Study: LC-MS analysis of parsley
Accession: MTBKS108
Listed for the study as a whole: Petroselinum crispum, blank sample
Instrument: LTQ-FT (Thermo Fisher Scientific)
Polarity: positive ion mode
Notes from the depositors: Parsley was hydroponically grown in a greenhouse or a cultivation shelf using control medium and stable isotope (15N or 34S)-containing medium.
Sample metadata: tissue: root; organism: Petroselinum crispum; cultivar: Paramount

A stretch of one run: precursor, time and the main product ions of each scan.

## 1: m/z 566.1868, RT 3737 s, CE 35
179.0728 (73)
233.0838 (70)
274.1962 (55)
275.2591 (96)
316.2590 (141)
401.2997 (278)
404.3427 (212)
419.3209 (262)
473.3969 (162)
520.4393 (55)
530.3804 (40)
548.3259 (1000)

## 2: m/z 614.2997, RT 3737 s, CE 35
289.1403 (190)
296.1692 (104)
348.3910 (103)
364.3925 (290)
377.1653 (274)
406.9848 (107)
408.1412 (223)
446.8531 (84)
448.1693 (138)
485.1981 (64)
512.4833 (192)
531.5834 (125)
542.3986 (197)
555.3216 (141)
556.4591 (405)
563.4448 (197)
569.6622 (583)
581.1064 (97)
581.7595 (71)
590.3497 (151)
595.5272 (1000)
597.3166 (91)

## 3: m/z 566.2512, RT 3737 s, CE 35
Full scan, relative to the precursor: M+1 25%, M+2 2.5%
179.0821 (75)
232.9903 (46)
273.3145 (46)
274.1599 (92)
275.1425 (102)
276.1882 (83)
317.2607 (83)
318.2134 (45)
401.3938 (54)
402.2945 (199)
403.2933 (99)
404.4570 (59)
405.2950 (164)
406.3834 (65)
419.4040 (65)
420.3111 (180)
421.2779 (105)
474.3035 (138)
475.3267 (67)
531.3603 (42)
549.3192 (1000)
550.3720 (416)

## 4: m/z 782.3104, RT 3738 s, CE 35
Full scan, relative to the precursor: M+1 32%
274.1209 (73)
277.2387 (53)
377.1431 (271)
488.2222 (170)
506.2549 (181)
525.4058 (197)
578.2288 (54)
635.3985 (77)
653.3132 (1000)
707.3326 (49)
764.3845 (169)

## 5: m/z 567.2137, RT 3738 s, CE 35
161.9790 (43)
179.0524 (99)
233.0546 (57)
273.1803 (96)
274.1858 (90)
275.2634 (111)
316.2151 (129)
401.2855 (249)
402.3624 (64)
404.2867 (200)
419.2421 (279)
420.3002 (53)
437.1134 (43)
473.2779 (163)
504.3730 (40)
548.3057 (1000)
549.3017 (239)

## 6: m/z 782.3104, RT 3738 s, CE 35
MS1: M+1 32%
274.1015 (98)
277.1816 (63)
377.2054 (385)
378.2608 (61)
488.2665 (229)
489.2652 (75)
506.2750 (284)
507.2560 (77)
509.3145 (45)
525.3680 (234)
526.3961 (76)
578.3186 (50)
635.4075 (64)
636.3775 (46)
653.3745 (1000)
654.3494 (435)
707.3120 (55)
764.4368 (197)
765.4146 (109)

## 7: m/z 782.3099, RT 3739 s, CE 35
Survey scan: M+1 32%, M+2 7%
274.0911 (87)
277.1741 (57)
359.1781 (44)
377.1906 (332)
378.1921 (46)
488.2550 (222)
489.2669 (41)
506.2565 (252)
507.2545 (54)
509.2696 (42)
525.3145 (198)
526.3600 (57)
578.3257 (50)
635.3459 (47)
653.3581 (1000)
654.3328 (302)
707.3004 (56)
764.3661 (200)
765.4731 (73)

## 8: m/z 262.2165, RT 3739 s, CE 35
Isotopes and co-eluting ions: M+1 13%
81.0252 (55)
83.9013 (990)
93.9883 (44)
95.0503 (86)
96.0877 (196)
109.0411 (74)
110.0761 (49)
122.0435 (93)
122.9978 (41)
124.0597 (160)
136.0524 (236)
138.1025 (107)
150.0796 (240)
164.1868 (72)
177.0923 (74)
178.0449 (52)
206.1707 (1000)
218.2637 (150)
220.1760 (110)
233.1346 (213)
234.2101 (572)
244.1679 (222)

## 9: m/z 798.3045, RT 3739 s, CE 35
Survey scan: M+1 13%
576.3000 (135)
594.3237 (72)
651.3580 (1000)
669.2573 (630)
723.3583 (100)
780.5161 (62)

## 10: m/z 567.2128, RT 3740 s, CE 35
162.0553 (40)
179.0208 (99)
233.1381 (67)
241.1826 (46)
273.1925 (100)
274.1003 (115)
275.1638 (102)
316.2949 (95)
317.3335 (41)
401.2141 (244)
402.2081 (67)
404.2319 (215)
419.1973 (280)
420.3884 (73)
437.1288 (64)
473.3214 (122)
474.3657 (62)
530.3289 (46)
548.2870 (1000)
549.4114 (326)

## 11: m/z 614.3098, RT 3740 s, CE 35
227.1748 (178)
248.2609 (175)
257.2785 (189)
339.1210 (166)
360.2339 (245)
432.9974 (206)
452.4308 (228)
453.2194 (133)
461.0279 (157)
467.4064 (392)
468.2083 (162)
474.5375 (107)
497.4526 (120)
553.4799 (200)
554.5717 (130)
569.5163 (322)
571.5958 (258)
581.4072 (201)
582.5212 (112)
591.4058 (332)
595.3253 (1000)
596.4128 (809)

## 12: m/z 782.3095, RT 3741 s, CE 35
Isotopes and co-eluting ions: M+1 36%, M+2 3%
274.1230 (82)
277.1797 (62)
359.1646 (48)
377.2005 (323)
488.2432 (196)
489.2999 (46)
506.2410 (268)
507.2997 (51)
509.3298 (48)
525.3658 (194)
526.3669 (42)
578.2687 (55)
635.4526 (65)
653.3472 (1000)
654.3386 (224)
707.3214 (52)
764.4145 (183)
765.3735 (66)

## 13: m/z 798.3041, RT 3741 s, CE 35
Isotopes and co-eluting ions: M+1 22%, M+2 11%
576.3441 (114)
594.3469 (87)
651.3321 (1000)
668.4968 (83)
669.3326 (460)
723.3428 (114)
780.4730 (65)

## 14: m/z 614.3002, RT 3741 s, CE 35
277.1888 (222)
367.3917 (189)
377.3425 (186)
429.2490 (138)
436.4617 (180)
443.4310 (123)
458.2075 (240)
467.1636 (344)
483.2712 (376)
485.2733 (322)
492.3237 (129)
495.7266 (114)
496.5201 (218)
549.8738 (108)
564.2593 (448)
571.6776 (166)
573.2922 (108)
581.3264 (1000)
582.1937 (156)
591.3448 (192)
595.5143 (594)
596.4247 (712)

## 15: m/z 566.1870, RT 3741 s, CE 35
179.0079 (75)
233.0526 (63)
273.1363 (98)
274.1172 (59)
275.2708 (97)
316.2343 (161)
401.2620 (245)
404.3700 (181)
419.2578 (251)
473.2886 (170)
491.3120 (44)
504.4312 (40)
520.2822 (40)
530.4268 (47)
548.3936 (1000)

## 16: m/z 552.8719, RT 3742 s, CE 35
235.2964 (161)
303.2390 (161)
353.2299 (161)
364.3434 (276)
390.2097 (229)
404.3483 (318)
405.3985 (261)
406.2678 (508)
407.3479 (271)
408.4926 (272)
421.3832 (181)
423.4350 (314)
449.3238 (600)
470.0124 (196)
475.0478 (215)
477.3104 (190)
487.7980 (185)
492.3863 (242)
495.4650 (618)
506.4081 (218)
525.1793 (250)
534.2647 (1000)

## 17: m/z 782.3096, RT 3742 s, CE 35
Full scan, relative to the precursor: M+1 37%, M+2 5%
274.1573 (88)
277.2563 (54)
377.2202 (312)
378.2366 (201)
379.1808 (65)
488.2731 (169)
489.3101 (184)
490.2700 (57)
506.2712 (191)
507.2871 (194)
508.2957 (72)
525.4077 (92)
526.3763 (167)
527.4337 (52)
636.4412 (76)
637.4000 (49)
653.5662 (262)
654.4050 (1000)
655.4421 (393)
708.3805 (54)
765.4022 (228)
766.4172 (135)

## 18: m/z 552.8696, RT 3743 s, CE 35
236.1109 (161)
245.2851 (160)
274.0061 (260)
283.1906 (193)
388.3234 (170)
405.2631 (457)
406.3298 (214)
414.2880 (189)
420.1660 (225)
423.2576 (223)
424.4819 (181)
431.1687 (165)
477.5480 (437)
487.9177 (382)
495.4659 (428)
502.8239 (272)
506.3698 (678)
508.5626 (323)
524.6196 (233)
534.3361 (613)
535.4568 (1000)
543.6957 (319)

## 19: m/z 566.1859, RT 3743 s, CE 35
179.1350 (84)
233.1580 (61)
241.1370 (51)
273.1923 (95)
274.0764 (58)
275.1911 (94)
316.2549 (87)
401.2892 (281)
404.3028 (214)
419.3711 (277)
437.1125 (55)
473.3476 (185)
530.2903 (42)
548.3851 (1000)

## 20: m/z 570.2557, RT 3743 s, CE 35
181.0481 (64)
274.2786 (52)
275.1991 (84)
276.2458 (95)
277.1234 (76)
278.2380 (67)
318.2643 (53)
402.4188 (58)
403.3782 (156)
404.3278 (210)
405.1801 (132)
406.3213 (71)
407.3585 (127)
408.2917 (51)
421.3716 (67)
422.3148 (184)
423.4129 (104)
440.3181 (106)
476.3992 (98)
495.4009 (49)
551.2895 (1000)
552.4217 (635)

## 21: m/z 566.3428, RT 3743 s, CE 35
161.8755 (48)
179.0620 (85)
215.1009 (47)
233.0857 (44)
241.2613 (51)
273.1711 (117)
274.1624 (91)
275.1909 (105)
316.2551 (114)
401.2569 (308)
404.2360 (181)
419.2070 (286)
436.9822 (58)
473.3001 (170)
504.4520 (51)
548.2822 (1000)

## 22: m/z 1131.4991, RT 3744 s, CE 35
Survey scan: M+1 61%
517.2201 (148)
547.1149 (456)
650.3260 (207)
776.5460 (148)
788.6505 (403)
793.9830 (174)
807.0302 (597)
819.3214 (699)
820.0485 (325)
934.5547 (363)
1002.2373 (458)
1087.4933 (314)
1088.3527 (243)
1098.3407 (161)
1112.2090 (195)
1113.3820 (1000)

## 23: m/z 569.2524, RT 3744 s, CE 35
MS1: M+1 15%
274.1594 (73)
275.1250 (102)
276.1805 (51)
277.2971 (75)
318.2677 (76)
402.4416 (59)
403.2991 (178)
404.2574 (82)
406.3188 (148)
407.3505 (46)
420.3053 (61)
421.3124 (208)
422.4127 (79)
439.1122 (65)
475.3859 (110)
476.3395 (53)
550.3017 (1000)
551.3821 (374)

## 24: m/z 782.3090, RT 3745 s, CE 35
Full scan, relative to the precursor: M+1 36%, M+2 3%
274.0832 (117)
277.2502 (57)
377.2041 (344)
378.1969 (209)
379.1895 (98)
488.2691 (150)
489.2315 (161)
490.2754 (89)
506.3380 (214)
507.2857 (209)
508.2273 (87)
525.3569 (107)
526.3877 (162)
527.4820 (70)
636.3620 (76)
637.3674 (65)
653.5378 (247)
654.3679 (1000)
655.4031 (686)
708.3478 (65)
765.3840 (222)
766.4236 (176)

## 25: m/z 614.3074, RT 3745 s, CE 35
215.9823 (135)
275.2494 (103)
418.4479 (100)
434.3101 (99)
435.4124 (96)
465.2988 (115)
466.4001 (175)
467.3185 (173)
471.2153 (103)
483.5558 (116)
484.3849 (111)
485.3428 (87)
549.6270 (109)
555.4350 (107)
569.6349 (200)
577.4485 (97)
581.3034 (251)
582.4933 (83)
587.0198 (121)
595.4111 (1000)
596.4102 (327)
597.4590 (106)

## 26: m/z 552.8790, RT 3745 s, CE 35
183.8562 (100)
279.2065 (285)
298.9881 (133)
320.2676 (202)
338.2136 (106)
406.9623 (114)
409.4318 (97)
422.4047 (380)
423.2585 (529)
449.5153 (115)
450.4127 (181)
487.8344 (209)
492.4453 (101)
493.3005 (130)
495.5051 (380)
507.3784 (210)
508.3428 (207)
520.3624 (105)
534.3741 (1000)
535.3476 (556)
536.3700 (97)
543.3206 (177)

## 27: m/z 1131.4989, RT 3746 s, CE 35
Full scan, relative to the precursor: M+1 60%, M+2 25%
564.5323 (115)
676.5837 (151)
702.5598 (469)
732.1617 (103)
794.1252 (342)
824.3909 (127)
951.7670 (694)
969.5341 (103)
1003.1849 (465)
1066.4751 (1000)
1067.3281 (235)
1083.6206 (115)
1094.7179 (495)
1101.4912 (524)
1113.5977 (187)

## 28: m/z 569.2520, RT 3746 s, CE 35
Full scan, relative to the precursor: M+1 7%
181.0247 (80)
274.1748 (140)
275.1500 (141)
276.1594 (81)
277.2203 (72)
318.3524 (77)
402.2216 (85)
403.3041 (223)
404.3315 (216)
405.3344 (65)
406.2962 (195)
407.2608 (106)
419.2830 (51)
420.4197 (111)
421.2437 (245)
422.2627 (174)
439.2258 (78)
475.2128 (185)
476.2895 (75)
493.5766 (61)
550.2847 (1000)
551.3803 (888)

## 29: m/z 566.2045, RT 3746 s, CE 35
179.0186 (86)
215.0979 (40)
233.0567 (57)
241.2224 (42)
273.1304 (128)
274.1247 (93)
275.2409 (110)
316.1680 (116)
401.2109 (249)
404.2408 (214)
419.3358 (271)
473.3096 (164)
504.3038 (54)
548.4241 (1000)

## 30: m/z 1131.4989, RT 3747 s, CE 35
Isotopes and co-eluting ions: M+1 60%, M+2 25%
530.3423 (315)
634.4694 (186)
673.6479 (446)
695.6020 (451)
752.3087 (279)
794.7578 (607)
810.4924 (1000)
922.5461 (259)
938.2489 (249)
985.8586 (134)
1095.4694 (108)
1115.1226 (887)

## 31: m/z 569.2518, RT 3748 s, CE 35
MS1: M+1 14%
181.0833 (54)
274.1149 (52)
275.1644 (116)
276.1712 (44)
277.1938 (63)
318.1642 (69)
403.2944 (174)
404.3257 (79)
405.3110 (45)
406.2716 (133)
407.3676 (50)
420.2431 (51)
421.2906 (239)
422.3001 (86)
439.3556 (45)
475.3234 (120)
476.3366 (53)
493.0836 (48)
550.2774 (1000)
551.2976 (364)

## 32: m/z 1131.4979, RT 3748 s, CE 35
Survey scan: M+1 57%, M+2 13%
750.5353 (159)
759.0727 (186)
796.3463 (546)
821.6292 (337)
837.8997 (467)
858.6147 (287)
861.5878 (498)
875.6606 (199)
968.7382 (909)
977.3816 (1000)
984.6952 (586)
1003.1576 (467)
1018.8502 (521)
1086.7314 (299)
1094.6787 (771)

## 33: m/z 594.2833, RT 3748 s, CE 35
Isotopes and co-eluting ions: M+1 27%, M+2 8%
172.0803 (42)
207.1641 (58)
243.1319 (53)
273.0883 (96)
302.2158 (83)
305.3340 (57)
404.3159 (67)
429.4466 (465)
447.3065 (1000)
465.0169 (72)
473.4548 (79)
558.4855 (45)
576.3386 (455)

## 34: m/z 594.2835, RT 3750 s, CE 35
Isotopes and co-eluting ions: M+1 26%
207.1244 (48)
243.1202 (61)
302.2669 (44)
306.3784 (41)
404.1876 (86)
429.3049 (344)
447.2352 (1000)
576.3266 (350)

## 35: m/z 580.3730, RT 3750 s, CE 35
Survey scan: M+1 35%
426.3449 (1000)
562.4534 (83)

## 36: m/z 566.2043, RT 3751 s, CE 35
179.0487 (75)
215.0184 (43)
232.9995 (59)
241.0469 (42)
273.0837 (103)
274.1328 (71)
275.2472 (95)
316.2651 (113)
401.3475 (262)
404.2088 (212)
419.2017 (302)
473.3466 (156)
491.3666 (41)
504.4783 (46)
520.3434 (53)
548.3149 (1000)

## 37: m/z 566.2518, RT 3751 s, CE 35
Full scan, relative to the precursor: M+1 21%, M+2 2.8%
179.0318 (88)
215.0014 (41)
232.9583 (48)
273.1314 (107)
274.1319 (86)
275.2300 (93)
316.2418 (105)
401.3032 (246)
402.3014 (61)
404.2800 (182)
419.2628 (273)
420.3263 (49)
437.0757 (56)
473.3645 (145)
548.3029 (1000)
549.2837 (221)

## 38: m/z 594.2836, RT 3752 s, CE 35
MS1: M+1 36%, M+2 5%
177.0563 (51)
207.1448 (70)
243.1360 (60)
248.2108 (48)
273.0240 (49)
275.2000 (47)
288.3120 (61)
289.2682 (43)
302.1496 (66)
305.2640 (154)
306.1311 (181)
328.3441 (56)
344.1102 (48)
404.2476 (66)
417.4189 (50)
429.3687 (371)
447.2968 (1000)
473.2074 (62)
561.5261 (47)
562.3680 (73)
575.7872 (114)
576.4369 (369)

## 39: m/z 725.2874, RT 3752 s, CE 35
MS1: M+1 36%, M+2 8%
215.0506 (76)
216.1341 (68)
217.0410 (60)
232.9726 (115)
257.1079 (41)
274.1659 (80)
277.2884 (644)
302.1621 (51)
303.1822 (98)
320.1267 (613)
364.3229 (76)
387.3483 (40)
431.1938 (389)
449.1524 (855)
578.2066 (100)
579.2995 (49)
595.1534 (57)
596.3017 (1000)
706.4899 (151)
707.4411 (240)

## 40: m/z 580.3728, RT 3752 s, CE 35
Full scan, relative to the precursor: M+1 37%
426.3115 (1000)
433.2990 (41)
524.4925 (53)
562.3494 (163)

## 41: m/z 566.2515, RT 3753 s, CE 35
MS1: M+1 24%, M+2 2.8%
179.0473 (84)
233.0055 (64)
273.1502 (99)
274.1360 (61)
275.2032 (104)
316.2654 (109)
401.2829 (219)
404.3397 (211)
419.2184 (240)
473.3892 (124)
530.3421 (45)
548.3159 (1000)

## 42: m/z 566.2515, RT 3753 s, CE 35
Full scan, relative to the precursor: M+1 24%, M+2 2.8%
162.0964 (45)
179.0097 (98)
233.0742 (45)
273.1009 (102)
274.1368 (99)
275.1531 (116)
316.2144 (123)
401.3215 (262)
402.2792 (76)
404.3015 (207)
405.3531 (44)
419.2886 (252)
420.3098 (76)
437.1041 (51)
473.3364 (158)
474.3889 (50)
548.3321 (1000)
549.3154 (283)

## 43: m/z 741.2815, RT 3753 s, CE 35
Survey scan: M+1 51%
378.1262 (54)
550.2657 (49)
594.3532 (115)
612.2377 (1000)
723.2581 (74)

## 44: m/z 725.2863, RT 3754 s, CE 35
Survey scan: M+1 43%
215.0581 (92)
216.0777 (78)
217.0918 (120)
233.0876 (87)
257.1429 (57)
274.0298 (84)
277.2293 (651)
302.0283 (47)
303.0672 (66)
308.1614 (103)
320.1252 (613)
362.2236 (41)
364.2978 (89)
387.2567 (63)
431.2439 (396)
449.0975 (833)
578.2719 (126)
595.2249 (97)
596.2910 (1000)
706.4829 (143)
707.4241 (341)

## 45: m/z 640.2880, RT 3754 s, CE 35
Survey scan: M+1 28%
186.1323 (126)
203.9842 (119)
262.2513 (66)
273.0552 (278)
274.7812 (88)
316.2956 (136)
348.2679 (181)
382.2068 (63)
401.3953 (441)
419.2386 (349)
461.1645 (125)
478.2305 (67)
479.2798 (115)
492.3122 (67)
493.3456 (180)
510.6121 (50)
511.3105 (118)
565.3926 (127)
575.6753 (56)
621.5057 (209)
622.3284 (1000)
631.4428 (53)

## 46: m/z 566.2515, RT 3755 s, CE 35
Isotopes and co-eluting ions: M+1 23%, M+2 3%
179.0014 (63)
233.1876 (53)
241.0802 (42)
273.1284 (108)
274.0966 (63)
275.2583 (81)
316.2197 (124)
401.2630 (236)
404.3343 (188)
419.2269 (296)
473.3619 (157)
504.3577 (48)
548.2849 (1000)

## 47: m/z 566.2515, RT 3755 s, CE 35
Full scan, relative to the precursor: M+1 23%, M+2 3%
178.9736 (111)
233.1054 (59)
273.1843 (104)
274.1159 (102)
275.1734 (140)
316.2446 (114)
401.2867 (246)
402.2853 (91)
404.2905 (183)
405.3422 (53)
419.2295 (278)
420.2982 (72)
437.0847 (64)
473.3145 (147)
474.4466 (46)
548.2625 (1000)
549.3298 (312)

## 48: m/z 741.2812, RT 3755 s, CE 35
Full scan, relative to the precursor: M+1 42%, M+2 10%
378.1909 (48)
491.3112 (41)
550.3785 (63)
594.2991 (123)
612.2446 (1000)
723.3691 (54)

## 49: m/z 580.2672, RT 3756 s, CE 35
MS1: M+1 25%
193.1008 (40)
316.1959 (61)
404.2880 (113)
415.2812 (153)
426.3484 (1000)
433.3197 (229)
473.3945 (87)
524.4866 (143)
561.7356 (105)
562.4492 (579)

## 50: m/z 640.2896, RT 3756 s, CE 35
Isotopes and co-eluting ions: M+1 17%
185.9980 (242)
204.0042 (415)
262.1631 (224)
273.1345 (647)
275.2411 (311)
302.2347 (79)
316.2996 (154)
348.2832 (218)
365.1154 (88)
373.3602 (90)
401.2886 (597)
419.3212 (932)
461.3066 (146)
475.3585 (125)
479.3151 (283)
493.3837 (407)
511.3325 (181)
547.3739 (81)
565.4357 (259)
604.1790 (131)
621.9177 (851)
622.5286 (1000)

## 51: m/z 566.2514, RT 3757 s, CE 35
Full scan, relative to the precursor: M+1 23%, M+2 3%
179.0049 (75)
215.0763 (46)
233.0772 (55)
273.1418 (104)
274.1313 (79)
275.2445 (117)
316.2335 (117)
401.2298 (262)
404.2383 (197)
419.2268 (266)
437.0889 (49)
473.3702 (161)
548.3176 (1000)

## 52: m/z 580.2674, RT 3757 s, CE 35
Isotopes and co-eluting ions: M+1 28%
192.9928 (73)
273.1874 (53)
275.2852 (42)
316.2533 (104)
404.2299 (128)
415.2809 (229)
426.3312 (906)
433.3090 (320)
473.2509 (137)
524.5612 (169)
562.2692 (1000)

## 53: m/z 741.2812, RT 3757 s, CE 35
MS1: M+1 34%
491.3821 (50)
550.3642 (56)
594.3204 (117)
612.2512 (1000)
723.4216 (69)

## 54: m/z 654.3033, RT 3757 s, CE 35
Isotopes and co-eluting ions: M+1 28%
199.9269 (305)
218.1619 (354)
241.2037 (63)
262.1977 (168)
263.3255 (133)
270.9861 (83)
272.3170 (64)
273.1645 (256)
275.2469 (162)
298.2286 (91)
316.2368 (168)
344.2651 (73)
362.1878 (184)
373.2328 (73)
401.2118 (431)
419.3306 (572)
475.4471 (63)
521.2730 (70)
578.3289 (97)
579.2499 (85)
635.8067 (422)
636.4467 (1000)

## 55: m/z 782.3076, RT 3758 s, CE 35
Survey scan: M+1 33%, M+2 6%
327.2338 (190)
328.2130 (146)
329.2191 (43)
377.2195 (41)
455.3205 (76)
456.2973 (113)
457.4054 (70)
510.3289 (45)
511.3609 (48)
579.3050 (51)
584.3661 (41)
585.3307 (102)
586.3156 (48)
636.4403 (53)
637.3510 (67)
653.5871 (295)
654.4067 (1000)
655.4075 (685)
708.2963 (43)
765.3361 (77)
766.5193 (46)

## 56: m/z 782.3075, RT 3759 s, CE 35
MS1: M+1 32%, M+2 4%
327.2669 (127)
455.3192 (74)
509.3868 (51)
578.3878 (55)
584.3854 (70)
635.3076 (71)
653.4251 (1000)
764.5240 (41)

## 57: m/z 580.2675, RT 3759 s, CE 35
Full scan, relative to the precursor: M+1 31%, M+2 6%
193.1098 (83)
233.1517 (44)
273.1611 (57)
275.1933 (59)
288.1938 (44)
316.3040 (73)
404.2972 (141)
415.2767 (320)
426.4244 (478)
433.2528 (333)
451.1744 (58)
473.2847 (139)
491.3506 (47)
524.5311 (157)
562.2831 (1000)

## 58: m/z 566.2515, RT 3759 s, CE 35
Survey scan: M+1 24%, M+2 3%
179.1210 (49)
274.1389 (67)
275.1171 (87)
276.1834 (53)
277.2090 (42)
318.2960 (45)
402.2966 (89)
403.2836 (158)
404.3376 (45)
405.3470 (75)
406.3728 (120)
420.2661 (87)
421.3745 (234)
439.3564 (66)
474.5147 (62)
475.3490 (114)
549.2875 (301)
550.3066 (1000)

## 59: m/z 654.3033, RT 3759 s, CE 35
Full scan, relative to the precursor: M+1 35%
200.0250 (217)
218.0384 (269)
241.0910 (109)
262.2006 (155)
263.2291 (61)
271.2313 (47)
272.2143 (51)
273.2373 (252)
275.1882 (219)
298.2621 (80)
316.1855 (134)
362.2032 (175)
364.3444 (40)
401.2975 (410)
419.2504 (487)
475.4456 (43)
578.3214 (69)
579.5445 (57)
618.2181 (48)
635.3958 (116)
636.3624 (1000)
644.4572 (45)

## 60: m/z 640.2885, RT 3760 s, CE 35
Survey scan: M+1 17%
186.0355 (161)
204.0787 (168)
262.2222 (146)
273.2460 (140)
275.1476 (225)
316.2926 (117)
348.3259 (154)
401.3181 (321)
419.4609 (369)
461.3187 (208)
475.4009 (82)
479.4042 (150)
493.3502 (240)
511.4169 (301)
565.4387 (172)
575.1089 (136)
576.0267 (87)
604.0239 (141)
608.0787 (85)
621.4569 (320)
622.4431 (1000)
631.1789 (90)

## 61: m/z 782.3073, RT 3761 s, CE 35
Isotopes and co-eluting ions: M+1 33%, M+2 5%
327.2205 (134)
455.3736 (76)
509.3920 (42)
578.3149 (59)
584.2165 (68)
635.3513 (67)
653.3630 (1000)
764.3766 (42)

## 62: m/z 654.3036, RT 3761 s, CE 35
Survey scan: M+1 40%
200.1491 (270)
215.0191 (84)
218.0629 (309)
241.2258 (72)
262.1559 (130)
263.2655 (93)
273.2685 (218)
275.2863 (216)
298.1876 (90)
316.1927 (259)
344.2104 (50)
362.3416 (206)
364.2307 (54)
373.2647 (89)
401.2907 (480)
419.2917 (654)
507.4142 (45)
578.3267 (58)
579.5436 (95)
618.5991 (54)
635.7220 (250)
636.4120 (1000)

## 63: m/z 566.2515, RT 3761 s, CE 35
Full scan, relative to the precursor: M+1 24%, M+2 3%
179.1147 (52)
181.1195 (55)
274.1704 (94)
275.1277 (96)
276.2520 (48)
277.1871 (59)
317.3278 (46)
318.2238 (66)
401.2628 (44)
402.2354 (100)
403.2823 (168)
404.3173 (55)
405.2653 (88)
406.3799 (123)
420.2723 (135)
421.3153 (267)
439.3015 (115)
474.3231 (61)
475.3339 (106)
532.3020 (44)
549.3094 (298)
550.3155 (1000)
